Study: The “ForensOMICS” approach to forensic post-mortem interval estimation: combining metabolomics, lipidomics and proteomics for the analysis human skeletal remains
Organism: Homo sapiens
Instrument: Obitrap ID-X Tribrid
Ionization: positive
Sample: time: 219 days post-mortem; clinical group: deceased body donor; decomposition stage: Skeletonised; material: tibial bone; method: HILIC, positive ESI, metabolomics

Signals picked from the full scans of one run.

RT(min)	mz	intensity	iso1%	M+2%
10.59	494.8104	5.8e4	-	-
10.60	599.8799	3.4e4	-	-
10.60	469.3594	3.0e4	-	-
10.60	483.8769	2.9e4	-	-
10.61	523.3339	3.8e4	-	-
10.67	258.1092	1.9e5	8	-
10.68	287.1340	4.3e4	-	-
10.69	594.4433	4.3e4	-	-
10.70	147.0759	4.6e4	-	-
10.71	130.0494	6.5e4	-	-
10.71	191.0396	5.6e4	-	-
10.72	154.1333	1.3e5	8	-
10.72	220.1049	6.1e4	-	-
10.75	199.1264	9.3e4	-	-
10.75	538.0090	5.5e4	-	-
10.75	215.4900	3.0e4	-	-
10.75	596.3765	2.9e4	74	-
10.77	477.3086	4.6e4	-	-
10.77	592.7522	3.1e4	-	-
10.79	278.0795	3.6e4	-	-
10.80	423.2745	4.0e4	-	-
10.83	557.9129	5.2e4	-	-
10.83	464.3722	3.5e4	-	-
10.83	255.1922	3.4e4	-	-
10.83	695.5083	3.0e4	-	-
10.96	548.7263	4.2e4	-	-
11.03	274.2731	4.0e4	-	-
11.03	504.3364	3.7e4	-	-
11.03	784.4870	3.3e4	-	-
11.03	184.1219	3.3e4	-	-
11.03	800.5591	3.3e4	-	-
11.03	282.9041	3.1e4	-	-
11.03	284.2057	7.9e4	-	-
11.03	240.1796	5.9e4	-	-
11.03	508.6585	4.2e4	-	-
11.03	709.4429	4.0e4	-	-
11.03	775.9836	3.0e4	-	-
11.05	379.2481	3.1e4	-	-
11.06	734.5194	3.9e4	-	-
11.07	220.4842	5.5e4	-	-
11.08	220.1496	7.4e4	-	-
11.11	343.1226	2.1e5	-	-
11.11	494.8103	7.5e4	-	-
11.12	552.6845	2.9e4	-	-
11.13	563.7351	3.5e4	-	-
11.16	486.0030	3.7e4	-	-
11.16	493.6489	3.4e4	-	-
11.16	553.9899	2.9e4	-	-
11.16	533.3393	2.9e4	-	-
11.17	464.0210	1.0e5	14	-
11.17	532.0079	1.0e5	-	-
11.17	173.4621	7.9e4	-	-
11.17	145.0490	5.7e4	-	-
11.17	423.0632	4.6e4	-	-
11.17	229.4812	4.5e4	-	-
11.17	517.0437	4.1e4	-	-
11.17	844.0814	3.1e4	-	-
11.18	163.0595	1.0e5	-	-
11.18	388.1807	8.4e4	-	-
11.18	173.4591	5.1e4	-	-
11.18	843.1923	4.5e4	-	-
11.18	765.1772	4.2e4	-	-
11.18	791.1714	3.9e4	-	-
11.18	127.0385	3.9e4	-	-
11.18	344.1261	3.3e4	-	-
11.18	827.1700	3.2e4	-	-
11.18	381.0787	3.0e4	-	-
11.19	760.1302	1.2e5	31	-
11.19	467.0292	4.1e4	-	-
11.20	738.1490	2.0e5	24	10
11.20	442.0394	1.7e5	19	-
11.20	159.0759	1.6e5	-	-
11.20	470.8103	1.3e5	-	-
11.20	143.0810	1.2e5	-	-
11.20	139.9874	1.2e5	-	-
11.20	445.0476	8.3e4	-	-
11.20	540.9557	6.0e4	-	-
11.20	275.9917	4.6e4	-	-
11.20	437.0604	4.4e4	-	-
11.20	608.9428	4.0e4	-	-
11.20	525.9912	3.7e4	50	-
11.21	702.2640	1.3e5	31	-
11.21	685.2374	3.3e4	-	-
11.22	775.2059	1.2e5	30	-
11.22	769.1892	9.5e4	28	-
11.23	428.0782	4.1e4	-	-
11.24	449.0569	6.7e4	-	-
11.24	501.0789	5.4e4	-	-
11.24	495.0619	4.9e4	-	-
11.24	485.0539	3.1e4	-	-
11.25	569.0658	3.3e4	-	-
11.27	599.9949	2.9e4	-	-
11.31	858.0980	3.0e4	-	-
11.34	226.9507	8.5e4	-	-
11.34	281.9036	6.0e4	-	-
11.34	220.8215	3.8e4	-	-
11.34	349.8911	3.1e4	-	-
11.37	453.7840	4.8e4	-	-
11.37	411.8617	3.4e4	-	-
11.37	293.8971	2.9e4	-	-
11.40	471.7943	1.8e5	-	-
11.40	470.8104	7.1e4	-	-
11.40	489.8050	5.8e4	-	-
11.40	521.7708	5.2e4	-	-
11.40	469.7988	3.4e4	-	-
11.40	308.8874	2.9e4	-	-
11.43	492.8151	5.7e4	-	-
11.46	143.9963	8.0e4	-	-
11.51	355.8338	3.2e4	-	-
11.53	494.8102	2.2e5	-	-
11.53	184.9848	1.8e5	-	-
11.53	303.8825	1.5e5	-	-
11.53	139.9873	1.3e5	-	-
11.53	143.9584	8.0e4	-	-
11.53	186.9803	8.0e4	-	-
11.53	140.9952	7.8e4	-	-
11.53	306.8921	7.6e4	-	-
11.53	161.9690	5.3e4	-	-
11.53	141.9828	5.0e4	-	-
11.53	145.9539	3.3e4	-	-
11.53	142.9906	3.0e4	-	-
11.67	494.8108	2.4e5	-	-
11.67	471.7948	1.3e5	-	-
11.67	470.8111	6.9e4	-	-
11.77	372.2587	6.3e4	-	-
11.77	813.5701	4.3e4	-	-
11.77	464.3721	3.9e4	-	-
11.77	519.0405	3.1e4	-	-
11.77	179.0347	3.0e4	-	-
11.77	708.5092	2.9e4	-	-
11.78	202.2271	4.2e4	-	-
11.81	494.8100	2.0e5	-	-
11.81	471.7942	1.3e5	-	-
11.81	343.8743	4.6e4	-	-
11.92	158.9636	3.6e4	-	-
11.98	173.4594	3.1e4	-	-
11.99	288.9209	1.8e5	-	-
11.99	582.0353	3.3e4	-	-
12.09	471.7945	6.0e4	-	-
12.10	494.8105	8.9e4	-	-
12.11	356.9087	4.8e4	-	-
12.11	424.8962	3.3e4	-	-
12.15	494.8107	1.1e5	-	-
12.15	471.7947	7.2e4	-	-
12.16	533.7164	4.2e4	-	-
12.16	665.4171	4.2e4	-	-
12.21	220.9338	1.2e5	-	-
12.27	350.8918	5.7e4	-	-
12.29	152.9466	5.3e4	-	-
12.36	567.0252	2.9e4	-	-
12.38	282.9042	5.6e4	-	-
12.38	418.8792	4.3e4	-	-
12.39	121.9657	8.5e4	-	-
12.39	362.8651	5.1e4	-	-
12.39	232.9072	3.3e4	-	-
12.42	226.8903	6.8e4	-	-
12.42	770.5475	4.8e4	-	-
12.42	389.2570	3.8e4	-	-
12.42	294.8774	5.7e4	-	-
12.51	185.9828	5.0e4	-	-
12.52	164.9200	1.2e5	-	-
12.52	144.9564	4.9e4	-	-
12.52	245.9348	2.9e4	-	-
12.56	287.8601	4.3e4	-	-
12.56	398.8014	3.0e4	-	-
12.57	284.8689	6.3e4	-	-
12.57	204.9084	4.8e4	-	-
12.60	606.8064	3.1e4	-	-
12.61	366.9091	1.3e5	-	-
12.61	381.8736	1.1e5	-	-
12.61	252.9763	7.8e4	-	-
12.61	367.9707	5.7e4	-	-
12.61	137.9827	4.7e4	-	-
12.61	596.8956	4.6e4	-	-
12.61	712.9509	4.0e4	-	-
12.61	602.9126	3.6e4	-	-
12.61	942.9377	3.1e4	-	-
12.61	947.8932	3.0e4	-	-
12.61	478.0085	2.9e4	-	-
12.62	248.0209	6.9e4	-	-
12.62	257.9317	5.4e4	-	-
12.62	482.9639	5.2e4	-	-
12.62	601.8510	4.9e4	-	-
12.62	597.9572	4.4e4	-	-
12.62	363.0149	4.2e4	-	-
12.62	496.8670	4.0e4	-	-
12.62	283.9057	3.8e4	-	-
12.62	230.9944	3.6e4	-	-
12.62	832.8995	2.9e4	-	-
12.62	711.8893	2.9e4	-	-
12.64	716.8445	3.2e4	-	-
12.65	292.9411	7.3e4	-	-
12.65	481.9023	6.7e4	-	-
12.65	235.9498	4.0e4	-	-
12.66	269.9252	8.3e4	-	-
12.66	486.8577	6.9e4	-	-
12.66	501.8223	5.9e4	-	-
12.66	372.9261	5.1e4	-	-
12.66	487.9192	4.5e4	-	-
12.66	377.8810	3.6e4	-	-
12.66	717.9063	3.5e4	-	-
12.68	130.1586	2.3e5	-	-
12.68	506.7773	3.4e4	-	-
12.69	386.8290	6.4e4	-	-
12.71	371.8644	1.1e5	-	-
12.71	121.9657	8.8e4	-	-
12.71	297.8965	8.3e4	-	-
12.71	382.8367	7.7e4	-	-
12.71	491.8129	6.7e4	-	-
12.71	195.9581	5.0e4	-	-
12.71	403.8552	4.7e4	-	-
12.71	177.9475	3.6e4	-	-
12.72	142.9381	2.0e5	-	-
12.72	262.8870	1.8e5	-	-
12.72	218.9740	1.0e5	-	-
12.72	376.8197	7.2e4	-	-
12.72	285.9629	4.1e4	-	-
12.72	173.4607	3.8e4	-	-
12.72	496.7684	3.7e4	-	-
12.72	228.2315	3.5e4	-	-
12.72	408.8106	3.0e4	-	-
12.72	288.8610	2.9e4	-	-
12.79	494.8104	4.6e4	-	-
12.80	287.8600	5.1e4	-	-
12.80	284.8689	4.7e4	-	-
12.80	204.9084	4.4e4	-	-
12.80	274.8806	4.2e4	-	-
12.80	294.8774	3.8e4	-	-
12.83	130.1586	2.3e5	-	-
12.84	164.9200	9.1e4	-	-
12.84	226.8903	6.4e4	-	-
12.84	398.8014	4.1e4	-	-
12.84	288.9208	3.6e4	-	-
12.84	222.9189	3.4e4	-	-
12.84	460.3106	3.3e4	-	-
12.85	220.9338	3.9e4	-	-
12.85	152.9466	3.0e4	-	-
12.87	281.9189	3.2e4	-	-
12.88	297.9319	6.1e4	-	-
12.89	293.9606	6.1e4	-	-
12.89	368.9391	2.9e4	-	-
12.90	268.9597	9.3e4	-	-
12.91	146.0294	1.9e5	14	17
12.91	132.0137	9.6e4	-	-
12.91	216.9499	5.0e4	-	-
12.91	498.9057	3.6e4	-	-
12.91	361.9357	3.4e4	-	-
12.91	257.9763	3.4e4	-	-
12.92	337.9684	2.3e5	-	-
12.92	410.9225	1.3e5	-	-
12.92	239.9659	1.1e5	17	23
12.92	100.0240	9.4e4	-	-
12.92	338.9699	9.3e4	-	-
12.92	314.9524	8.8e4	-	-
12.92	316.9765	8.7e4	31	38
12.92	339.9665	8.7e4	36	-
12.92	411.9239	8.2e4	-	-
12.92	496.9075	6.1e4	-	-
12.92	364.9300	5.7e4	-	-
12.92	426.8997	5.2e4	-	-
12.92	612.8855	4.9e4	-	-
12.92	315.9535	4.5e4	-	-
12.92	357.9770	4.1e4	-	-
12.92	147.0246	4.0e4	-	-
12.92	524.9015	4.0e4	-	-
12.92	340.9159	3.9e4	-	-
12.92	200.9723	3.9e4	-	-
12.92	356.9803	3.9e4	-	-
12.92	365.9310	3.8e4	-	-
12.92	484.8660	3.4e4	-	-
12.92	610.8867	3.2e4	-	-
12.92	400.9381	3.1e4	-	-
12.93	155.0297	1.8e5	10	14
12.93	138.0270	8.7e4	-	-
12.93	355.9793	8.7e4	-	-
12.93	250.9491	7.1e4	-	-
12.93	412.9204	6.4e4	40	-
12.93	332.9630	5.8e4	-	-
12.93	170.0405	5.3e4	-	-
12.93	291.9757	4.8e4	-	-
12.93	527.9025	4.8e4	37	-
12.93	218.9830	4.4e4	-	-
12.93	179.9806	3.7e4	-	-
12.93	311.9694	3.7e4	-	-
12.93	497.9083	3.5e4	-	-
12.93	286.9575	3.5e4	-	-
12.93	353.9462	3.3e4	-	-
12.93	526.9010	3.1e4	-	-
12.93	124.0408	3.0e4	-	-
12.94	114.0032	1.1e5	-	-
12.94	272.9410	1.0e5	-	-
12.94	382.9407	6.1e4	42	41
12.94	239.0156	4.0e4	-	-
12.94	384.9239	4.0e4	-	-
12.94	215.9997	3.6e4	-	-
12.94	270.9572	2.9e4	-	-
12.95	221.0070	5.4e4	-	-
12.99	130.1586	2.2e5	-	-
12.99	318.9363	4.4e4	-	-
13.04	266.9265	5.8e4	-	-
13.04	281.9190	3.7e4	-	-
13.12	284.2057	4.7e4	-	-
13.12	594.4429	4.3e4	-	-
13.12	423.2740	2.9e4	42	-
13.15	142.9380	6.3e4	-	-
13.16	262.8868	4.3e4	-	-
13.20	130.1585	2.2e5	-	-
13.24	494.8102	7.5e4	-	-
13.24	287.8599	3.6e4	-	-
13.25	471.7942	5.3e4	-	-
13.29	130.1585	2.2e5	-	-
13.33	164.9199	6.0e4	-	-
13.34	372.2587	4.7e4	-	-
13.34	548.7258	3.5e4	-	-
13.34	126.0576	3.1e4	-	-
13.40	118.0858	2.1e5	-	-
13.40	204.9083	4.3e4	-	-
13.41	362.8647	2.9e4	-	-
13.43	550.4173	2.9e4	-	-
13.44	494.8103	1.0e5	-	-
13.44	471.7943	7.9e4	-	-
13.44	303.8827	7.4e4	-	-
13.48	328.2319	5.2e4	-	-
13.48	460.3106	4.2e4	-	-
13.48	537.6744	3.1e4	60	-
13.49	226.8902	5.7e4	-	-
13.49	294.8773	4.4e4	-	-
13.58	288.9207	8.4e4	-	-
13.58	222.9188	4.0e4	-	-
13.59	356.8480	4.8e4	-	-
13.60	220.9338	8.2e4	-	-
13.60	418.8790	4.4e4	-	-
13.60	329.8869	3.9e4	-	-
13.60	454.8500	3.3e4	-	-
13.63	102.9698	1.1e5	-	-
13.63	162.0068	6.9e4	-	-
13.63	610.7457	6.1e4	-	-
13.63	480.7886	4.4e4	-	-
13.63	548.7755	4.3e4	-	-
13.63	125.9802	4.1e4	-	-
13.64	385.9013	2.3e5	-	-
13.64	126.9890	1.9e5	-	-
13.64	734.7464	9.7e4	-	-
13.64	307.9048	8.7e4	-	-
13.64	144.9915	8.6e4	15	-
13.64	112.9779	8.2e4	-	-
13.64	318.8750	6.1e4	-	-
13.64	391.8578	5.6e4	-	-
13.64	218.9096	5.2e4	-	-
13.64	492.8424	5.1e4	-	-
13.64	300.9144	4.8e4	-	-
13.64	802.7333	4.4e4	-	-
13.64	348.8674	4.3e4	-	-
13.64	521.8146	4.0e4	-	-
13.64	215.9201	3.7e4	-	-
13.64	167.0158	3.5e4	-	-
13.65	604.7891	1.9e5	-	-
13.65	250.9378	1.1e5	-	-
13.65	380.8959	4.7e4	-	-
13.65	430.3661	3.6e4	-	-
13.65	365.3880	3.4e4	-	-
13.66	102.9698	1.0e5	-	-
13.67	498.7988	3.6e4	-	-
13.67	458.8547	3.2e4	-	-
13.68	259.9362	5.3e4	-	-
13.68	864.7034	3.6e4	-	-
13.69	273.9536	1.4e5	-	-
13.69	129.9786	1.2e5	-	-
13.69	129.9807	9.5e4	-	-
13.69	112.9779	9.3e4	-	-
13.69	578.7897	5.9e4	-	-
13.69	185.0227	5.0e4	-	-
13.69	236.9201	3.9e4	-	-
13.69	708.7472	3.1e4	-	-
13.69	542.8188	1.5e5	12	-
13.69	448.8329	1.0e5	15	-
13.69	672.7763	7.0e4	-	-
13.69	177.9474	4.7e4	-	-
13.69	325.9154	4.5e4	-	-
13.69	646.7770	4.4e4	-	-
13.69	345.8779	3.7e4	-	-
13.69	608.7820	3.3e4	-	-
13.70	478.8247	4.6e4	-	-
13.70	368.8419	3.8e4	-	-
13.70	336.8855	3.5e4	-	-
13.70	350.8308	3.3e4	-	-
13.70	247.8917	3.2e4	-	-
13.71	461.8018	6.7e4	-	-
13.71	275.8865	6.1e4	-	-
13.71	316.9129	4.8e4	-	-
13.71	125.9913	4.4e4	-	-
13.71	173.4601	3.6e4	-	-
13.71	430.8720	3.4e4	-	-
13.71	331.8438	3.1e4	-	-
13.72	405.8445	3.7e4	-	-
13.77	471.7943	4.8e4	-	-
13.78	516.8196	6.1e4	-	-
13.78	494.8101	5.4e4	-	-
13.78	610.8057	4.0e4	-	-
13.87	130.1585	2.1e5	-	-
